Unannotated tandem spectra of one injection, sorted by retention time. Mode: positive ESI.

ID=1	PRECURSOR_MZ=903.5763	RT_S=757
# mass/charge	rel. int.
346.1638	69
349.1288	88
350.1337	76
503.2448	92
521.2539	106
537.2500	149
538.2572	344
539.2579	122
565.2401	304
566.2526	144
581.2639	72
607.2534	95
608.2577	75
625.2625	307
626.2718	211
627.2690	81
628.2569	79
885.5520	100
900.5758	186
900.6890	102
901.5808	79
903.5654	999

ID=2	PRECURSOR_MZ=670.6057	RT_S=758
# mass/charge	rel. int.
128.1105	68
145.0966	49
298.2417	51
303.2807	48
425.4213	48
428.4211	50
432.3705	84
446.3834	340
447.3861	137
448.3891	62
449.2039	67
449.3966	52
561.3396	50
667.2646	57
667.4767	87
667.6049	108
667.6979	58
668.3873	53
668.4971	64
668.6157	165
668.6673	114
670.5972	999

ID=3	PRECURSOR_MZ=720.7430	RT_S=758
# mass/charge	rel. int.
136.1089	59
146.1139	71
194.1339	51
236.1485	119
311.3235	48
314.1653	48
319.1979	52
336.2257	53
460.3608	72
468.3336	57
486.3865	55
488.3983	76
543.3052	57
650.6635	84
716.6239	52
716.7068	91
717.5099	81
717.7025	107
718.5064	74
718.5787	63
718.7213	336
720.7368	999

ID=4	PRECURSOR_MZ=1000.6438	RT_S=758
# mass/charge	rel. int.
282.1005	61
309.2776	60
311.2217	60
352.1913	109
354.1673	64
398.2004	61
422.2073	61
422.2441	67
427.1976	72
444.1954	156
445.2047	130
490.2325	60
501.2816	54
687.4775	61
940.6063	100
941.6349	100
942.6602	68
996.7167	66
997.6112	96
997.6816	172
998.6497	94
1000.6302	999

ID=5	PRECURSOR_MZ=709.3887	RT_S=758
# mass/charge	rel. int.
279.0843	57
297.0955	40
353.1613	55
705.7069	65
706.6031	50
706.7202	999
707.7256	749

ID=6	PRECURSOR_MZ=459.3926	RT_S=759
# mass/charge	rel. int.
81.9423	38
105.0020	32
149.0249	88
169.1959	139
201.1682	31
219.1779	101
241.2160	187
242.2166	59
245.2376	37
273.1875	391
274.1917	121
275.1820	29
291.2001	87
415.2594	29
443.2514	25
456.4549	43
457.3340	100
457.4549	38
459.3867	999

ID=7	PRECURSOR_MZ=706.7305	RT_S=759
# mass/charge	rel. int.
129.1040	12
188.0732	15
189.0908	14
205.0891	13
235.0955	15
279.0874	18
297.0957	11
353.1614	30
365.2685	15
409.2208	21
442.3582	20
465.2806	20
503.2612	15
608.2707	13
634.6249	17
638.6663	14
702.6902	19
703.5000	29
703.6884	29
704.5005	12
704.7068	218
706.7232	999

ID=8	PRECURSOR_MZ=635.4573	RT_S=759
# mass/charge	rel. int.
108.0793	99
128.0463	54
155.0858	55
176.1581	53
256.1765	52
353.2310	40
354.2181	49
409.1784	74
410.2065	54
411.1937	140
467.2500	101
521.3052	122
522.3124	91
523.3220	156
524.3287	51
575.3024	60
579.3978	44
632.4619	92
632.6130	278
633.4394	411
633.6079	176
635.4499	999

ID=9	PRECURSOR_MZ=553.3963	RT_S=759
# mass/charge	rel. int.
139.1163	8
250.2482	14
254.2607	8
263.2008	11
312.1726	9
313.1815	184
314.1851	24
315.1795	11
324.2423	7
459.3806	10
536.5334	10
537.5460	8
550.5309	8
550.6287	36
550.9490	7
551.3734	12
551.6385	23
553.3904	999

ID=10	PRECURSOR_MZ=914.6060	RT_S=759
# mass/charge	rel. int.
293.1768	80
351.1078	221
360.1797	70
391.2866	85
400.1727	75
407.1630	72
418.1851	149
419.1931	70
591.2567	150
634.3015	82
747.5241	70
794.5648	84
854.5814	185
855.5983	86
856.5883	102
857.5893	94
911.6583	115
911.7393	72
911.8329	126
912.0801	68
912.6803	96
914.5944	999

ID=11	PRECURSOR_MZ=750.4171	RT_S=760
# mass/charge	rel. int.
709.3829	999
710.3863	344
711.3822	451
712.3826	152

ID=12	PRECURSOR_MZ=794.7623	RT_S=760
# mass/charge	rel. int.
92.9027	17
103.0592	20
106.0732	29
144.0757	19
146.1175	25
219.1377	19
221.0808	18
434.2230	21
444.4378	18
559.8734	20
711.3926	22
732.7324	21
753.3533	41
755.3604	33
756.3550	21
790.7083	24
791.5515	28
791.7103	58
792.5764	24
792.7411	379
793.0358	19
794.7534	999

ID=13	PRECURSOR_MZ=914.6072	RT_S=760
# mass/charge	rel. int.
308.1632	80
333.1020	95
351.1015	96
360.1784	81
378.1913	212
400.1783	152
418.1873	250
532.2332	81
559.2299	123
577.2877	83
591.2711	171
742.4451	94
802.4765	80
854.5677	203
855.5822	119
856.5895	101
911.6705	115
911.8284	101
912.6118	107
912.6603	118
912.8349	131
914.5986	999

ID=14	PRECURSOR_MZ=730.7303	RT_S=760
# mass/charge	rel. int.
189.0929	66
207.0987	95
217.0887	136
233.0826	101
235.0975	89
251.0918	112
261.0765	114
279.0863	293
280.0918	113
297.0987	298
506.2803	76
561.3433	196
621.3658	98
651.4835	84
667.5450	100
673.4646	261
674.4651	156
726.6893	66
728.0064	83
728.5032	86
728.7043	486
730.7224	999

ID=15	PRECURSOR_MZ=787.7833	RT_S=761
# mass/charge	rel. int.
236.1484	174
257.1350	63
257.1671	75
258.1323	57
260.1446	64
261.0926	108
267.1625	81
280.2103	87
461.8240	87
474.3781	95
524.4932	60
531.4102	67
709.3791	161
783.7580	316
784.4976	81
784.7526	447
785.4606	60
785.5083	63
785.6010	121
785.6985	130
785.7607	317
787.7757	999

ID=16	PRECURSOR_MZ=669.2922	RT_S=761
# mass/charge	rel. int.
136.1120	130
446.3846	123
447.3851	59
531.2368	55
539.1888	55
567.2174	383
568.2158	110
569.2130	99
570.2181	54
573.2839	114
609.2623	279
610.2657	122
611.2625	117
612.2612	56
626.2338	51
627.2355	405
628.2386	228
629.2349	217
630.2344	59
634.3144	50
666.6118	49
669.2847	999

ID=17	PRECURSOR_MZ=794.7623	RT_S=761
# mass/charge	rel. int.
228.1818	19
258.1378	19
262.1760	15
263.2337	19
345.1570	19
651.4780	15
709.3744	22
711.3842	41
753.3554	30
754.3575	31
755.3432	32
756.3558	30
769.4653	18
790.7043	25
790.7458	32
791.5519	25
791.7194	29
791.7848	26
792.3519	15
792.5753	21
792.7360	263
794.7517	999

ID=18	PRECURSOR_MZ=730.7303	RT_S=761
# mass/charge	rel. int.
187.0773	93
189.0922	105
207.1026	173
233.0800	193
235.0942	127
261.0796	107
269.1028	106
279.0869	408
297.0956	80
353.1617	111
561.3357	160
562.3471	79
618.3995	85
621.3561	112
667.5320	79
673.4600	210
674.4688	113
727.7023	105
728.0062	102
728.5098	142
728.7101	530
730.7200	999

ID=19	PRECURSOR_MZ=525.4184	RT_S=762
# mass/charge	rel. int.
291.2053	60
393.3425	48
395.3575	44
451.3764	107
452.3818	52
522.6027	74
523.2672	100
523.3979	39
523.4493	37
523.5129	39
523.5992	84
525.4114	999

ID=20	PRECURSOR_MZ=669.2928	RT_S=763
# mass/charge	rel. int.
136.1129	120
432.3693	66
446.3834	255
447.3868	66
459.2180	72
531.2405	108
532.2391	62
563.2618	62
567.2165	432
568.2188	245
569.2128	160
570.2166	69
573.2837	91
609.2635	369
610.2623	242
611.2622	142
626.2269	69
627.2360	407
628.2411	234
629.2328	209
634.3168	67
669.2837	999

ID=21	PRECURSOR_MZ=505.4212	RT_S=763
# mass/charge	rel. int.
112.0741	208
168.0851	101
169.0869	47
237.1278	47
250.1575	49
280.2024	59
282.2812	46
308.2032	322
309.2049	36
310.1984	63
322.2526	87
323.2566	39
336.2678	61
365.3214	47
392.3324	39
393.2855	40
393.3389	86
420.3242	217
421.3282	50
503.4106	41
503.4535	55
505.4151	999

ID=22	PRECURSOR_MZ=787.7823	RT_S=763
# mass/charge	rel. int.
78.0260	117
105.0816	86
128.1097	73
146.1202	89
175.1289	101
311.3015	83
474.3849	165
489.2885	111
551.4185	88
573.2866	76
709.3697	137
710.3790	73
783.7549	465
784.6235	180
784.6877	185
784.7604	658
785.5207	165
785.6209	111
785.6824	146
785.7601	528
786.0041	109
787.7737	999

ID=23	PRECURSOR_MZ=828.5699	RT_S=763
# mass/charge	rel. int.
146.1184	76
260.1711	69
295.1161	92
302.1679	75
303.1840	71
328.1507	78
334.1632	85
374.1600	91
375.1645	70
392.1611	60
464.3042	67
719.4731	64
768.5308	177
769.5280	135
770.5584	115
771.5571	88
824.7311	86
825.7418	90
825.8482	85
826.7587	172
826.8452	69
828.5587	999

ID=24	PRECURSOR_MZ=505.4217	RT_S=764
# mass/charge	rel. int.
112.0744	185
140.0725	42
147.0829	44
168.0791	79
169.0765	41
170.0917	43
196.0841	44
217.0697	44
224.1402	35
226.1195	41
250.1603	83
308.2005	208
309.2085	99
321.2454	101
322.2512	35
364.2616	41
392.3270	39
393.2887	72
420.3288	151
421.3242	102
462.0371	42
505.4155	999

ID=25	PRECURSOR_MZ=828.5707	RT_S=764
# mass/charge	rel. int.
122.0953	183
146.1171	74
261.0762	62
288.1542	69
295.1170	115
302.1683	71
316.1556	76
330.1686	66
332.1464	63
334.1637	170
374.1635	166
656.4092	111
658.4371	63
719.4651	115
768.5379	101
769.5480	66
770.5579	168
824.7264	62
824.7657	89
825.7654	102
826.8727	76
828.5590	999

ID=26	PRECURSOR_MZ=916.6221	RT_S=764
# mass/charge	rel. int.
284.1688	59
305.1070	98
323.1586	57
351.1141	166
352.1062	90
360.1813	71
372.1784	74
378.1861	199
379.1977	58
400.1747	82
578.2943	57
591.2720	85
684.4296	95
854.5764	63
856.5806	178
857.5908	67
858.6061	70
912.6346	55
913.6260	92
914.5994	519
914.8284	110
916.6096	999

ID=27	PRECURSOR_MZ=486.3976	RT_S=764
# mass/charge	rel. int.
148.0390	111
207.0985	95
222.1541	55
339.1533	85
344.1909	59
483.3672	124
484.3473	153
484.4869	104
486.3916	999

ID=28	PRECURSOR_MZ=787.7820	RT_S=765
# mass/charge	rel. int.
105.0678	42
128.1076	75
146.1169	193
147.1247	50
298.1817	42
377.2311	53
456.3741	43
474.3692	88
533.4707	47
550.4102	73
576.2253	55
649.6447	92
655.3954	58
709.3787	74
783.6642	101
783.7510	374
784.5659	60
784.6476	90
784.7540	454
785.6782	137
785.7551	247
787.7797	999

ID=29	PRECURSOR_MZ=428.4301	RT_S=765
# mass/charge	rel. int.
167.0764	69
191.1061	81
203.1119	62
205.1369	95
426.3319	72
428.4254	999

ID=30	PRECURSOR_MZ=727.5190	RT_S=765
# mass/charge	rel. int.
207.1021	145
239.0923	145
251.0893	177
261.0797	163
263.1271	161
279.0868	313
294.1360	195
297.0969	278
470.3648	143
539.3582	147
651.4839	177
652.4855	184
723.7488	227
724.6060	546
724.6667	507
724.7255	394
725.5395	263
725.6079	489
725.6678	408
725.7081	330
725.7457	415
727.5128	999

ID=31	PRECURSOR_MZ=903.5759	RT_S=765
# mass/charge	rel. int.
503.2451	294
504.2465	109
521.2551	188
522.2584	58
537.2502	318
538.2573	761
539.2610	231
540.2645	52
565.2443	692
566.2493	283
567.2524	74
581.2767	144
582.2797	91
606.2455	88
607.2543	283
608.2574	108
625.2664	962
626.2696	364
627.2714	112
885.5555	102
886.5544	78
903.5637	999

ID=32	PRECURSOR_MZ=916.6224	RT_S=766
# mass/charge	rel. int.
109.0751	70
146.1173	69
305.1099	67
321.1330	107
332.1860	77
351.1054	68
360.1761	160
361.1829	82
378.1964	162
379.1985	64
400.1697	84
418.1838	128
535.2628	67
637.3130	76
744.4669	118
856.5794	111
857.5940	129
912.8311	70
913.5511	79
913.6310	95
914.5954	650
916.6129	999

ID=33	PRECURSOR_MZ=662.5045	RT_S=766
# mass/charge	rel. int.
282.3412	59
286.2554	55
308.1769	53
313.1475	58
336.1758	76
420.3112	226
421.3082	136
434.2326	58
448.2942	107
535.4949	58
550.3696	100
617.4903	51
645.5414	54
658.5215	60
658.6289	150
659.4684	83
659.5170	83
659.6267	208
659.8885	65
660.5656	95
660.6370	274
662.4948	999

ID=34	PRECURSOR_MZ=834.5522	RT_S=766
# mass/charge	rel. int.
124.0844	100
128.1063	86
231.1002	125
247.1002	89
249.1121	100
277.1058	157
295.1188	419
296.1194	148
316.1488	91
334.1643	157
719.4532	151
720.4709	89
721.4140	107
770.5390	130
771.5553	180
773.5191	104
830.5749	599
831.5850	999
831.7706	129
832.5894	467
832.7676	93
834.5399	500

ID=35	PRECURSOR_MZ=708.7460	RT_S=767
# mass/charge	rel. int.
704.7044	38
705.7065	67
706.5255	23
706.7229	564
708.7368	999

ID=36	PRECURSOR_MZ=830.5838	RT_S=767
# mass/charge	rel. int.
122.0966	57
231.1001	63
259.0982	68
277.1081	73
288.1613	116
295.1184	148
306.1711	73
316.1542	64
334.1628	148
374.1626	77
467.2628	62
575.3644	60
658.4297	101
659.4357	56
719.4642	61
768.5397	62
769.5355	79
770.5510	130
771.5607	75
827.7686	80
828.5609	642
830.5762	999

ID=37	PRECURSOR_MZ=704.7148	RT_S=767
# mass/charge	rel. int.
105.0677	54
139.0834	32
173.1531	52
191.1034	31
203.1690	39
365.2672	34
383.1954	37
397.2951	34
442.3570	42
458.3790	37
636.6467	60
643.6115	33
657.5102	38
698.5984	34
700.6697	37
701.4680	32
701.5496	43
701.6607	77
702.5615	71
702.6067	47
702.6913	319
704.7063	999

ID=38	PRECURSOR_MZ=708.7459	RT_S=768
# mass/charge	rel. int.
704.7075	51
705.7095	95
706.7219	602
708.7371	999

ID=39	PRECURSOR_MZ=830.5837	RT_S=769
# mass/charge	rel. int.
242.1502	69
260.1638	49
277.1073	93
288.1580	66
295.1180	144
296.1205	73
306.1698	60
334.1658	76
352.1765	69
658.4266	118
659.4266	58
711.5450	50
713.4904	53
719.4678	85
720.4779	49
768.5391	50
769.5425	76
770.5630	97
771.5585	75
828.5585	506
828.7753	72
830.5747	999

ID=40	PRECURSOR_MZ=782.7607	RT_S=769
# mass/charge	rel. int.
144.0797	45
158.0912	36
184.0968	28
194.1342	30
356.2752	25
393.2940	31
420.3345	30
532.3907	28
593.4001	32
622.4267	31
636.6526	33
638.6566	126
638.7625	36
639.6522	43
640.6608	49
641.6637	35
778.7170	50
779.7289	101
780.5328	46
780.6003	28
780.7382	468
782.7517	999

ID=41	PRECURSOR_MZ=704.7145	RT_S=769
# mass/charge	rel. int.
129.1006	22
137.0993	24
145.1048	23
181.0519	33
188.0677	33
220.1294	25
231.1961	24
249.1714	23
397.3907	26
442.3624	24
636.6457	55
638.6642	33
695.8264	28
700.6631	47
701.5690	24
701.6230	23
701.6840	45
702.3337	24
702.5158	31
702.5601	36
702.6898	287
704.7056	999

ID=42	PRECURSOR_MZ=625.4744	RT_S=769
# mass/charge	rel. int.
135.0812	144
161.0605	224
163.0764	299
179.0727	137
181.0503	380
182.0518	112
189.0528	147
207.0670	391
210.0852	113
213.0775	294
225.0781	118
235.0613	418
253.0709	597
254.0759	131
309.1337	999
327.1449	319
328.1423	124
383.2065	344
455.3436	126
622.6332	166
623.5273	146
623.6145	128

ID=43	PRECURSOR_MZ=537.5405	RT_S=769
# mass/charge	rel. int.
105.0719	93
109.1028	59
133.1077	63
159.1191	92
243.2077	92
260.2363	266
261.2427	79
278.2345	70
281.2943	302
282.2803	999
283.2814	95
299.3062	117
300.3134	76
399.2284	58
433.1877	72
498.4654	79
516.4777	444
517.4850	359
535.2679	139
535.4634	90
535.5095	59
537.5336	352

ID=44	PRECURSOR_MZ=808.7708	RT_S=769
# mass/charge	rel. int.
144.0791	129
146.1145	145
254.0991	109
255.0797	114
261.0774	139
296.3299	131
334.1658	302
352.1743	237
374.1554	114
392.1646	171
437.2129	122
464.3030	195
465.2952	109
493.2960	134
519.3619	104
664.6796	231
665.6768	131
752.5719	167
805.6332	106
805.7327	224
806.7464	324
808.7610	999

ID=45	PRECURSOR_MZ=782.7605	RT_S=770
# mass/charge	rel. int.
144.0825	85
285.1756	23
388.0739	21
485.1386	24
502.2035	22
502.4129	26
551.3226	27
612.3400	21
636.6442	45
638.6535	40
639.6553	55
640.6753	62
670.3433	23
672.3311	33
778.6548	24
778.7134	27
779.5083	28
779.7205	93
780.5305	63
780.6185	26
780.7379	354
782.7527	999

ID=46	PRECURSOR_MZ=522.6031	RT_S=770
# mass/charge	rel. int.
146.1150	57
178.1597	44
218.1583	59
257.1472	47
262.2542	74
263.2584	55
264.2630	80
270.3112	43
280.2614	79
283.1808	71
298.3470	99
299.3541	61
426.3741	67
483.3648	46
486.4659	83
493.2321	61
500.0575	58
504.4759	162
505.4779	127
506.4885	40
520.4981	50
522.5970	999

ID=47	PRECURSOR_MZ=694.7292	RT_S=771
# mass/charge	rel. int.
122.0979	211
139.0848	358
188.1076	155
279.1403	137
391.2548	165
458.3864	463
459.3842	216
460.4035	247
461.3908	150
472.3990	226
474.3851	198
521.3994	158
624.6385	140
651.2428	145
691.3788	132
691.5032	404
691.6024	300
691.6913	282
692.4660	201
692.5121	419
692.6151	231
692.7047	999

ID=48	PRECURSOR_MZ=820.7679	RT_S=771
# mass/charge	rel. int.
144.0788	191
146.1196	120
277.1538	192
295.1631	102
306.1627	105
323.1558	140
334.1697	229
381.2179	126
436.2682	117
595.4004	123
660.5124	106
706.5262	123
707.5260	100
761.6017	259
762.6016	136
816.7303	151
817.6141	281
817.7212	117
817.7612	141
818.6472	663
818.7482	490
820.7598	999

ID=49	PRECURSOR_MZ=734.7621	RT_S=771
# mass/charge	rel. int.
730.7213	38
731.5319	19
731.7263	65
732.7366	437
734.7540	999

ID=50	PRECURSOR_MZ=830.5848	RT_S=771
# mass/charge	rel. int.
146.1144	58
270.1483	64
277.1089	91
288.1600	86
295.1168	159
306.1733	52
316.1600	44
334.1640	143
335.1699	54
352.1754	100
656.4124	44
658.4239	81
710.5356	44
718.4478	50
719.4593	62
770.5524	221
771.5530	45
827.7633	63
828.5587	171
828.7380	43
828.7924	58
830.5756	999

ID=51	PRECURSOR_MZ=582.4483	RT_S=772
# mass/charge	rel. int.
107.0832	153
123.1188	115
139.1135	153
143.0887	247
145.0993	133
151.1128	120
153.1290	218
171.1205	227
187.1519	119
195.1163	213
197.1320	115
203.1461	145
205.1598	184
207.1159	150
209.1312	165
211.1510	189
235.1480	152
265.1938	183
490.3817	566
491.3900	233
580.5670	138
582.4430	999

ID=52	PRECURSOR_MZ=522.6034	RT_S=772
# mass/charge	rel. int.
184.1151	52
201.1686	65
242.2505	88
263.2532	83
282.2766	47
298.3451	46
502.4574	68
504.4752	142
506.4890	143
519.3953	46
522.5957	999

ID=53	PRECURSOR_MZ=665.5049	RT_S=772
# mass/charge	rel. int.
147.1224	450
205.0883	554
251.0921	700
269.1000	739
308.1609	407
425.3521	359
460.4049	337
494.1886	333
531.2441	385
533.2564	329
567.2191	995
591.2490	480
591.2780	368
609.2618	584
610.2617	307
627.2303	631
633.3078	320
662.4717	999
662.6510	528
663.4619	428
663.6563	913
665.5089	359

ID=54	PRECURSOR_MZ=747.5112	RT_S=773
# mass/charge	rel. int.
205.0854	122
223.0956	67
233.0818	118
251.0919	515
252.0960	84
269.1025	189
270.1066	50
308.1478	48
463.2308	49
575.3564	109
635.3771	63
687.4776	138
688.4856	65
709.3812	243
710.3845	109
711.3779	70
743.7252	132
744.5396	140
744.7295	136
745.5372	89
745.7326	40
747.5019	999

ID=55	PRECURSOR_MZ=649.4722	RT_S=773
# mass/charge	rel. int.
167.0722	45
177.0522	59
195.0639	90
213.0762	274
305.1751	68
347.1642	39
366.1912	64
423.1977	78
424.2079	42
477.3180	98
478.3218	68
535.3238	106
537.3392	75
589.4437	123
590.4484	64
634.6471	42
646.5301	40
646.6264	73
647.4502	514
647.5747	78
647.6223	81
649.4654	999

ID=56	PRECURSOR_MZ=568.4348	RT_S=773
# mass/charge	rel. int.
107.0854	276
109.1019	322
119.0853	238
133.1015	139
143.0863	264
145.1006	141
147.1150	139
157.1010	288
170.1074	122
171.1160	335
177.1654	129
185.1341	137
195.1156	224
197.1359	154
203.1817	169
211.1488	129
221.1539	116
269.2253	164
282.2798	163
442.3143	123
476.3677	236
568.4332	999

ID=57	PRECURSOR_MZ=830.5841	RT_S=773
# mass/charge	rel. int.
108.0808	68
122.0964	74
242.1528	61
259.0989	73
277.1096	143
286.1458	66
288.1600	84
295.1192	141
334.1627	158
335.1695	69
337.1299	63
599.4065	70
658.4323	67
659.4296	119
718.4437	98
770.5518	203
771.5618	64
826.7808	71
827.6536	67
827.7820	89
828.5609	332
830.5766	999

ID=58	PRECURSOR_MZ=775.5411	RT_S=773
# mass/charge	rel. int.
105.0670	54
115.1191	54
118.0848	58
146.1165	202
256.9410	61
533.2767	69
551.2790	130
636.6586	58
663.1269	57
663.4091	187
664.4075	160
665.4170	95
771.5784	90
771.6853	81
771.7444	152
772.6768	138
772.7283	163
773.5200	54
773.5913	94
773.6860	159
773.7604	231
775.5303	999

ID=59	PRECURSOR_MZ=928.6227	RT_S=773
# mass/charge	rel. int.
122.0957	217
298.1774	116
323.1135	114
326.1764	201
344.1856	133
354.1653	70
372.1804	79
373.1828	73
390.1896	215
521.2673	65
651.2831	82
697.4459	84
756.4688	69
868.5913	228
869.5866	83
870.6399	57
924.6386	61
925.5380	72
925.5890	71
926.6635	136
926.7987	78
928.6129	999

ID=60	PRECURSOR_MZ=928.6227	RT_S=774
# mass/charge	rel. int.
122.0967	198
123.0885	80
323.1146	80
326.1779	129
344.1879	320
346.1931	80
354.1675	109
372.1804	325
390.1928	319
391.1885	171
591.2662	124
651.2847	133
652.2895	84
756.4556	84
808.5707	88
868.5933	223
869.6020	140
870.6135	88
925.5546	81
925.6385	111
926.6680	119
928.6117	999

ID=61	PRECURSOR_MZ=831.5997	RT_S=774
# mass/charge	rel. int.
109.0748	48
122.1010	62
146.1157	98
259.0978	70
277.1057	155
295.1197	131
314.1248	55
334.1652	65
358.1633	47
692.5572	49
711.5470	60
719.4707	73
720.4644	105
770.5417	61
772.5602	57
827.7113	53
828.5656	179
828.7541	80
829.5586	158
829.6755	52
829.7346	72
831.5890	999

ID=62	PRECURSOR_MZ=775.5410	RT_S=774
# mass/charge	rel. int.
146.1183	142
178.1060	58
196.1291	58
248.2401	58
533.2753	60
551.2767	95
621.1083	59
645.3887	75
646.3956	61
663.4016	157
664.4094	107
665.4124	67
687.9122	59
771.4816	58
771.5784	85
771.7574	192
772.5657	65
772.7354	262
773.0732	58
773.5950	109
773.7407	273
775.5342	999

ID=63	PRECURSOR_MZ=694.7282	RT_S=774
# mass/charge	rel. int.
139.0860	103
146.1176	111
372.3076	69
413.3148	84
432.3734	77
446.3855	75
458.3851	380
459.3977	137
460.3974	423
461.4064	73
498.3430	73
581.4083	71
590.5553	77
631.4647	65
691.4474	131
691.4828	108
691.7062	301
692.4572	161
692.5320	66
692.5944	103
692.7073	755
694.7211	999

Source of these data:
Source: Cyanobacteria
Acquired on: maXis
Preparation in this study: Crude extracts of field-collected cyanobacteria analysed by LC-MS/MS on a Bruker maXis instrument.
Method: maXis LC-MS/MS
Material: field-collected marine cyanobacteria crude extract
Title: Marine Cyanobacteria of Panamanian and Red Sea Origin
MassIVE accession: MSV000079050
